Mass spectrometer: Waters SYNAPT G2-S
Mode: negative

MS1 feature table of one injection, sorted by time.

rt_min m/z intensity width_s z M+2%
2.85 291.136 1.7e3 7 - -
2.85 469.056 1.6e3 4 - -
2.85 558.138 6.1e2 27 - -
2.85 413.089 5.0e2 4 - -
2.85 973.191 3.9e2 12 - -
2.85 217.018 3.8e2 18 - -
2.87 306.996 4.3e3 12 1 -
2.87 121.065 3.4e3 3 - -
2.87 246.992 3.0e3 14 - -
2.87 381.014 2.7e3 16 1 -
2.87 365.019 2.3e3 48 1 -
2.87 243.124 2.2e3 6 - -
2.87 227.038 2.0e3 12 - -
2.87 139.040 1.8e3 11 - -
2.87 202.109 1.7e3 8 - -
2.87 295.130 1.7e3 5 - -
2.87 405.213 1.4e3 4 - -
2.87 193.035 1.1e3 5 - -
2.87 270.008 1.1e3 11 - -
2.87 501.164 9.9e2 8 - -
2.87 525.160 8.6e2 7 - -
2.87 111.008 7.2e2 13 - -
2.87 447.094 6.4e2 5 - -
2.87 479.157 6.0e2 4 - -
2.87 339.036 5.9e2 14 - -
2.87 559.117 5.5e2 10 - -
2.87 269.140 4.5e2 13 - -
2.87 276.985 4.0e2 13 - -
2.87 226.018 4.0e2 9 - -
2.87 587.125 3.8e2 8 - -
2.87 495.117 3.3e2 19 - -
2.87 135.045 3.0e2 31 - -
2.88 248.006 3.4e3 10 1 -
2.88 263.150 2.6e3 4 - -
2.88 373.151 2.5e3 4 - -
2.88 213.113 2.2e3 4 - -
2.88 418.209 2.0e3 5 - -
2.88 119.050 2.0e3 3 - -
2.88 251.104 1.9e3 6 - -
2.88 285.006 1.7e3 5 - -
